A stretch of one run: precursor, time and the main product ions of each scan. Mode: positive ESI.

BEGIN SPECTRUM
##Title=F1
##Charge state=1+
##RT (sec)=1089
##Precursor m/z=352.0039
m/z (Th) & Int. \\
187.9987 & 8 \\
186.9953 & 8 \\
186.9120 & 8 \\
105.9956 & 32 \\
104.9923 & 100 \\
END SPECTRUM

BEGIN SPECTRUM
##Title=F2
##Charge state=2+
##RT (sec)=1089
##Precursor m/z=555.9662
m/z (Th) & Int. \\
514.9240 & 5 \\
450.8478 & 3 \\
432.9205 & 14 \\
350.9174 & 100 \\
268.9979 & 4 \\
268.9145 & 66 \\
186.9953 & 36 \\
186.9116 & 8 \\
104.9923 & 84 \\
END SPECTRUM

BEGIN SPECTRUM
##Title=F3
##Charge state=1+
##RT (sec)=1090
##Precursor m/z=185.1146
m/z (Th) & Int. \\
185.1149 & 100 \\
153.4921 & 1 \\
115.7727 & 1 \\
113.3224 & 1 \\
103.9796 & 1 \\
91.6224 & 2 \\
75.5489 & 1 \\
63.5150 & 1 \\
END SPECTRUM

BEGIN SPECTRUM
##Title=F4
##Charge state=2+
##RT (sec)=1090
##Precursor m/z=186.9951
m/z (Th) & Int. \\
104.9923 & 100 \\
END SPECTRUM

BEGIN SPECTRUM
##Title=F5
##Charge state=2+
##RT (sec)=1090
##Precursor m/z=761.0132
m/z (Th) & Int. \\
350.9174 & 5 \\
268.9980 & 40 \\
268.9146 & 8 \\
186.9953 & 100 \\
104.9923 & 60 \\
END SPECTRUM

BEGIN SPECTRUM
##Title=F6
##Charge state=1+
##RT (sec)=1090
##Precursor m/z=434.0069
m/z (Th) & Int. \\
187.9987 & 10 \\
186.9953 & 15 \\
105.9956 & 24 \\
104.9923 & 100 \\
END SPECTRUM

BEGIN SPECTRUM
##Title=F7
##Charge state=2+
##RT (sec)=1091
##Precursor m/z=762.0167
m/z (Th) & Int. \\
350.9173 & 5 \\
270.0013 & 15 \\
268.9980 & 36 \\
268.9146 & 7 \\
187.9987 & 26 \\
186.9953 & 100 \\
105.9956 & 7 \\
104.9923 & 69 \\
END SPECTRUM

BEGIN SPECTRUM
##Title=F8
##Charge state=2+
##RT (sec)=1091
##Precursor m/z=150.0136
m/z (Th) & Int. \\
150.0138 & 69 \\
120.0032 & 100 \\
62.9819 & 66 \\
END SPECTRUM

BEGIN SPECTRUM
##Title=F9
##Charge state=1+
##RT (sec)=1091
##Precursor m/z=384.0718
m/z (Th) & Int. \\
220.0667 & 100 \\
203.0403 & 10 \\
177.0610 & 37 \\
159.0505 & 12 \\
87.9770 & 5 \\
END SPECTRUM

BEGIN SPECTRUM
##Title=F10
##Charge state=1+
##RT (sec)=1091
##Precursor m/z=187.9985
m/z (Th) & Int. \\
105.9957 & 96 \\
104.9923 & 100 \\
END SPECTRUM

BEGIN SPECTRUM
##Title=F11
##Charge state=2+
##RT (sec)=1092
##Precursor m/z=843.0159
m/z (Th) & Int. \\
350.9175 & 8 \\
268.9980 & 100 \\
268.9149 & 4 \\
186.9954 & 66 \\
END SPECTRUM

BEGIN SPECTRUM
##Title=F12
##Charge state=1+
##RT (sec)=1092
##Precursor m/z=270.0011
m/z (Th) & Int. \\
105.9957 & 49 \\
104.9923 & 100 \\
END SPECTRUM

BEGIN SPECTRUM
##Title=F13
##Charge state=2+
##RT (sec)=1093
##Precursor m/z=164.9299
m/z (Th) & Int. \\
164.9301 & 100 \\
62.9819 & 42 \\
END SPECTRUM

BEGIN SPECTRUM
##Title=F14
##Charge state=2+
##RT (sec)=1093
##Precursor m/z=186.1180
m/z (Th) & Int. \\
190.0636 & 1 \\
186.1182 & 100 \\
174.7453 & 1 \\
164.7386 & 1 \\
148.6617 & 1 \\
139.1213 & 1 \\
124.8992 & 1 \\
123.2766 & 1 \\
121.8242 & 1 \\
120.7748 & 1 \\
114.7391 & 1 \\
110.8399 & 1 \\
102.2197 & 1 \\
101.9568 & 1 \\
END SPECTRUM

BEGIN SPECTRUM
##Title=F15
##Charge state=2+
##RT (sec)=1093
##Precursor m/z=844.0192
m/z (Th) & Int. \\
350.9174 & 6 \\
270.0013 & 38 \\
268.9980 & 100 \\
268.9149 & 3 \\
187.9987 & 16 \\
186.9953 & 73 \\
END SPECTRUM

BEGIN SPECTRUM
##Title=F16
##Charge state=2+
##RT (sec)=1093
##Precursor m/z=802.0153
m/z (Th) & Int. \\
596.9269 & 7 \\
514.9244 & 10 \\
433.0040 & 5 \\
432.9207 & 7 \\
351.0009 & 3 \\
350.9174 & 13 \\
270.0014 & 3 \\
268.9980 & 100 \\
186.9953 & 77 \\
END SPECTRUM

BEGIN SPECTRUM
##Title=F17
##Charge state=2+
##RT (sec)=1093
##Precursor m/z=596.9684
m/z (Th) & Int. \\
268.9980 & 11 \\
268.9146 & 6 \\
186.9953 & 93 \\
104.9923 & 100 \\
END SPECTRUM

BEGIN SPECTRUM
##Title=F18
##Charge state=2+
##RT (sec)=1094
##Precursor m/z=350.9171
m/z (Th) & Int. \\
186.9953 & 12 \\
186.9119 & 11 \\
104.9923 & 100 \\
END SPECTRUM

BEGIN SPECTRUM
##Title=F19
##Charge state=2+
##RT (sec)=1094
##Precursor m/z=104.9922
m/z (Th) & Int. \\
115.3444 & 100 \\
112.5997 & 86 \\
86.8915 & 94 \\
69.0415 & 77 \\
66.5790 & 76 \\
66.5632 & 69 \\
64.3406 & 85 \\
61.9572 & 78 \\
61.3881 & 76 \\
58.6101 & 74 \\
58.5418 & 69 \\
58.3917 & 74 \\
58.2877 & 72 \\
51.8823 & 80 \\
END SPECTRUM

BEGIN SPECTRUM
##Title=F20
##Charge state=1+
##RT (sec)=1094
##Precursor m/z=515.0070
m/z (Th) & Int. \\
268.9981 & 4 \\
186.9954 & 69 \\
104.9923 & 100 \\
END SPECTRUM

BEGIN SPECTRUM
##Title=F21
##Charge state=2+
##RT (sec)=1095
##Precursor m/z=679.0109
m/z (Th) & Int. \\
350.9173 & 3 \\
268.9979 & 30 \\
268.9146 & 7 \\
186.9953 & 100 \\
104.9923 & 60 \\
END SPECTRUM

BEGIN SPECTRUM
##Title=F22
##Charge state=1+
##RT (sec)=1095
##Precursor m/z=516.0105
m/z (Th) & Int. \\
187.9987 & 27 \\
186.9953 & 55 \\
105.9956 & 19 \\
104.9923 & 100 \\
END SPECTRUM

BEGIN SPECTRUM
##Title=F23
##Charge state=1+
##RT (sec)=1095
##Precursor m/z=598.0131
m/z (Th) & Int. \\
270.0013 & 6 \\
268.9979 & 8 \\
268.9146 & 5 \\
187.9986 & 29 \\
186.9953 & 79 \\
105.9956 & 15 \\
104.9923 & 100 \\
END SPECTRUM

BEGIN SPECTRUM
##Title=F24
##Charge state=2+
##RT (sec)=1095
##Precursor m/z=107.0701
m/z (Th) & Int. \\
124.1775 & 3 \\
120.0550 & 3 \\
91.6239 & 19 \\
91.6207 & 15 \\
89.0597 & 100 \\
63.0442 & 11 \\
END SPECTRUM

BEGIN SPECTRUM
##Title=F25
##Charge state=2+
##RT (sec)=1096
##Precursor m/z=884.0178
m/z (Th) & Int. \\
596.9269 & 6 \\
514.9244 & 7 \\
433.0040 & 9 \\
432.9211 & 4 \\
351.0008 & 4 \\
350.9174 & 7 \\
270.0013 & 3 \\
268.9980 & 100 \\
186.9953 & 60 \\
END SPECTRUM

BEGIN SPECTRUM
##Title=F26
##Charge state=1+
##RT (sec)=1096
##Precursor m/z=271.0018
m/z (Th) & Int. \\
106.9965 & 47 \\
105.9957 & 11 \\
104.9923 & 100 \\
END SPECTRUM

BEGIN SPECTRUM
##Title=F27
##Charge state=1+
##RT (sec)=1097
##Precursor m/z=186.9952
m/z (Th) & Int. \\
104.9924 & 100 \\
END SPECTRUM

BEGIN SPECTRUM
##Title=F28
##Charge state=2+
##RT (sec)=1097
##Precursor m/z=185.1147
m/z (Th) & Int. \\
202.1398 & 1 \\
196.2669 & 1 \\
185.1149 & 100 \\
179.7905 & 1 \\
178.2026 & 1 \\
174.6949 & 1 \\
173.0659 & 1 \\
163.1372 & 1 \\
132.5585 & 1 \\
129.8925 & 1 \\
125.2621 & 1 \\
106.4771 & 1 \\
64.8483 & 1 \\
63.9855 & 1 \\
END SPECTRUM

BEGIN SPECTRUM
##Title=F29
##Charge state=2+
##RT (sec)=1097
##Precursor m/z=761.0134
m/z (Th) & Int. \\
350.9174 & 5 \\
268.9980 & 41 \\
268.9146 & 6 \\
186.9953 & 100 \\
104.9923 & 59 \\
END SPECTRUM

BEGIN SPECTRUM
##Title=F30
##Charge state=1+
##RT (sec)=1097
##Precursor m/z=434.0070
m/z (Th) & Int. \\
187.9987 & 10 \\
186.9954 & 16 \\
105.9957 & 24 \\
104.9923 & 100 \\
END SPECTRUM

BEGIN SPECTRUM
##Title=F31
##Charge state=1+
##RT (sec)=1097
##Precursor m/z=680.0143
m/z (Th) & Int. \\
350.9174 & 3 \\
270.0014 & 14 \\
268.9980 & 25 \\
268.9146 & 6 \\
187.9987 & 32 \\
186.9954 & 100 \\
105.9956 & 9 \\
104.9923 & 71 \\
END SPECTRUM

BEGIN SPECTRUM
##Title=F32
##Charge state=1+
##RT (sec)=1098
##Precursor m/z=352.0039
m/z (Th) & Int. \\
187.9988 & 7 \\
186.9954 & 8 \\
186.9120 & 6 \\
105.9957 & 33 \\
104.9923 & 100 \\
END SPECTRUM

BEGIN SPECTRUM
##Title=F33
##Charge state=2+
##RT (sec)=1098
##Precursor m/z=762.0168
m/z (Th) & Int. \\
350.9174 & 4 \\
270.0013 & 16 \\
268.9980 & 35 \\
268.9146 & 5 \\
187.9987 & 26 \\
186.9953 & 100 \\
105.9956 & 8 \\
104.9923 & 67 \\
END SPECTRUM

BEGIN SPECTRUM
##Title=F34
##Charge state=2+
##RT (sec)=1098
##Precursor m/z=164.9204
m/z (Th) & Int. \\
164.9206 & 100 \\
62.9819 & 79 \\
END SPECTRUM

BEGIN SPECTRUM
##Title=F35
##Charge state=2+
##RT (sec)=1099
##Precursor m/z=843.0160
m/z (Th) & Int. \\
350.9174 & 6 \\
268.9980 & 100 \\
268.9149 & 3 \\
186.9953 & 66 \\
END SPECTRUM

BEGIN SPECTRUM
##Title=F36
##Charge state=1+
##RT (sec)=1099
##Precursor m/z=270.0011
m/z (Th) & Int. \\
105.9957 & 48 \\
104.9923 & 100 \\
END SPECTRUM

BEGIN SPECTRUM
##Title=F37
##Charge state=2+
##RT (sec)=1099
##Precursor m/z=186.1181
m/z (Th) & Int. \\
207.8027 & 1 \\
194.2216 & 1 \\
186.1182 & 100 \\
160.8911 & 1 \\
159.1037 & 1 \\
143.3312 & 1 \\
126.7152 & 1 \\
121.5520 & 1 \\
110.7016 & 1 \\
95.1274 & 1 \\
94.5035 & 1 \\
91.6217 & 1 \\
84.8091 & 1 \\
75.0472 & 1 \\
END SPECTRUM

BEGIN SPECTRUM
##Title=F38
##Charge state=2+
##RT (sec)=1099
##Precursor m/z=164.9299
m/z (Th) & Int. \\
164.9300 & 100 \\
62.9819 & 41 \\
END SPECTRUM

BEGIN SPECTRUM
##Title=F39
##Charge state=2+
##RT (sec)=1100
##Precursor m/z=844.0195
m/z (Th) & Int. \\
350.9173 & 4 \\
270.0012 & 21 \\
268.9979 & 57 \\
268.9146 & 4 \\
187.9986 & 23 \\
186.9952 & 100 \\
105.9955 & 4 \\
104.9922 & 53 \\
END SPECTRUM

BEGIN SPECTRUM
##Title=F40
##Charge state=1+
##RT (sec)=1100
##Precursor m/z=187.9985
m/z (Th) & Int. \\
105.9957 & 93 \\
104.9923 & 100 \\
END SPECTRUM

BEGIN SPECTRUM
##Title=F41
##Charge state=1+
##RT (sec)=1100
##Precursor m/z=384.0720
m/z (Th) & Int. \\
220.0667 & 100 \\
203.0403 & 9 \\
177.0611 & 36 \\
159.0505 & 11 \\
87.9770 & 5 \\
END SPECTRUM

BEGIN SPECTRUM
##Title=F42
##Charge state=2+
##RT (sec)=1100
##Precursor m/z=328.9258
m/z (Th) & Int. \\
204.9225 & 4 \\
186.9119 & 17 \\
164.9205 & 100 \\
END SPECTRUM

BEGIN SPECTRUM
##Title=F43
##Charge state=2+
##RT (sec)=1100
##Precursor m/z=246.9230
m/z (Th) & Int. \\
186.9119 & 3 \\
164.9298 & 30 \\
164.9205 & 100 \\
82.9448 & 6 \\
END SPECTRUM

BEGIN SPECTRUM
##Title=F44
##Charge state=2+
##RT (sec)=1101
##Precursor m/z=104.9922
m/z (Th) & Int. \\
117.1683 & 50 \\
115.5972 & 53 \\
104.9921 & 100 \\
92.2829 & 59 \\
87.7691 & 51 \\
78.3313 & 49 \\
70.0447 & 47 \\
69.9101 & 48 \\
END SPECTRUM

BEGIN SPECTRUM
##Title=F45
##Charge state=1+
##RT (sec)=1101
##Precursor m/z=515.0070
m/z (Th) & Int. \\
268.9980 & 4 \\
186.9953 & 68 \\
104.9923 & 100 \\
END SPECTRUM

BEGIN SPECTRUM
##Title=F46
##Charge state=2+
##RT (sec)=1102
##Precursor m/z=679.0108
m/z (Th) & Int. \\
268.9979 & 29 \\
268.9145 & 6 \\
186.9953 & 100 \\
104.9923 & 58 \\
END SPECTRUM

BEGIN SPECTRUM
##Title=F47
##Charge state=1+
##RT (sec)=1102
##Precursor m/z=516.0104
m/z (Th) & Int. \\
187.9987 & 26 \\
186.9953 & 54 \\
105.9956 & 19 \\
104.9923 & 100 \\
END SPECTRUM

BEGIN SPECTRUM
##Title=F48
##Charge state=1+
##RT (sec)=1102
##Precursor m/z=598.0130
m/z (Th) & Int. \\
270.0013 & 6 \\
268.9980 & 9 \\
268.9146 & 5 \\
187.9987 & 31 \\
186.9953 & 79 \\
105.9956 & 16 \\
104.9923 & 100 \\
END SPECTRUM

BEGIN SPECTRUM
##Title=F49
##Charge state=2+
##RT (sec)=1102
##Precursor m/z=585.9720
m/z (Th) & Int. \\
492.9323 & 6 \\
492.8494 & 5 \\
410.9291 & 27 \\
410.8457 & 10 \\
328.9261 & 100 \\
328.8425 & 4 \\
268.9980 & 8 \\
246.9232 & 74 \\
186.9954 & 48 \\
164.9204 & 19 \\
104.9923 & 100 \\
END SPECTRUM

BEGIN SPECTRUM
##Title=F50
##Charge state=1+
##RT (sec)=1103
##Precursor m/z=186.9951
m/z (Th) & Int. \\
104.9923 & 100 \\
END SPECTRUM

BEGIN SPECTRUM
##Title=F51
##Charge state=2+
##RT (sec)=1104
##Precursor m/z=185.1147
m/z (Th) & Int. \\
185.1149 & 100 \\
145.1859 & 1 \\
114.1588 & 1 \\
94.8155 & 1 \\
81.1893 & 1 \\
78.1387 & 1 \\
76.9848 & 1 \\
69.2525 & 1 \\
62.6951 & 1 \\
60.1537 & 1 \\
56.6403 & 1 \\
56.0177 & 1 \\
55.5896 & 1 \\
53.4588 & 1 \\
END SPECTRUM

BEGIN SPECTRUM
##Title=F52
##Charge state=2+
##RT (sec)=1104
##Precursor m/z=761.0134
m/z (Th) & Int. \\
350.9173 & 4 \\
268.9978 & 40 \\
268.9145 & 6 \\
186.9952 & 100 \\
104.9922 & 58 \\
END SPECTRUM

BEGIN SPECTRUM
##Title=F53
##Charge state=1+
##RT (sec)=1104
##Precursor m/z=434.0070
m/z (Th) & Int. \\
187.9987 & 10 \\
186.9953 & 16 \\
105.9956 & 24 \\
104.9923 & 100 \\
END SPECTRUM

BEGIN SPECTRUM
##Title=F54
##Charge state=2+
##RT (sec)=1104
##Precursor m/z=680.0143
m/z (Th) & Int. \\
270.0013 & 14 \\
268.9979 & 26 \\
268.9144 & 6 \\
187.9986 & 32 \\
186.9952 & 100 \\
105.9956 & 9 \\
104.9922 & 69 \\
END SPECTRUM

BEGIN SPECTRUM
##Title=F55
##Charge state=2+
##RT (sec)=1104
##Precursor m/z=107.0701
m/z (Th) & Int. \\
121.0420 & 3 \\
118.4748 & 3 \\
111.0940 & 3 \\
107.0702 & 4 \\
100.9406 & 3 \\
89.0597 & 100 \\
63.0442 & 6 \\
END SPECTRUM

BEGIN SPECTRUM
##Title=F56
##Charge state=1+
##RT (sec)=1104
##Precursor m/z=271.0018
m/z (Th) & Int. \\
106.9965 & 45 \\
105.9956 & 11 \\
104.9923 & 100 \\
END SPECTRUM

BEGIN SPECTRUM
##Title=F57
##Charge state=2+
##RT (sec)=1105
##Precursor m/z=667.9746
m/z (Th) & Int. \\
574.9339 & 4 \\
574.8521 & 5 \\
492.9326 & 23 \\
492.8499 & 8 \\
410.9290 & 46 \\
410.8457 & 8 \\
339.9807 & 3 \\
328.9259 & 98 \\
268.9980 & 14 \\
246.9231 & 46 \\
186.9953 & 58 \\
164.9203 & 11 \\
104.9923 & 100 \\
END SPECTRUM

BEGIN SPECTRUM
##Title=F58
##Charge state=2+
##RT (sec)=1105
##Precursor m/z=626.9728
m/z (Th) & Int. \\
574.8513 & 3 \\
492.9323 & 12 \\
492.8491 & 6 \\
410.9289 & 33 \\
410.8456 & 9 \\
328.9258 & 100 \\
268.9979 & 10 \\
246.9230 & 57 \\
186.9953 & 54 \\
164.9203 & 14 \\
135.0028 & 6 \\
104.9922 & 96 \\
END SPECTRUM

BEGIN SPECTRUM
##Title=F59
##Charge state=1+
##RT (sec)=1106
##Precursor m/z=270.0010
m/z (Th) & Int. \\
105.9956 & 48 \\
104.9923 & 100 \\
END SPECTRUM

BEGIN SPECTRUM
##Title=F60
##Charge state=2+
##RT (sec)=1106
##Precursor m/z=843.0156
m/z (Th) & Int. \\
350.9173 & 7 \\
268.9979 & 100 \\
186.9953 & 65 \\
END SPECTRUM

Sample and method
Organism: Mus musculus
Instrument: Thermo Exactive Plus Orbitrap
Run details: material: bone marrow-derived macrophages; treatment: LPS; genotype: wild type; time: 9 h; method: HILIC, positive mode; chromatography: HILIC; XBridge BEH Amide (150 x 2.1mm, 2.5um)
Study: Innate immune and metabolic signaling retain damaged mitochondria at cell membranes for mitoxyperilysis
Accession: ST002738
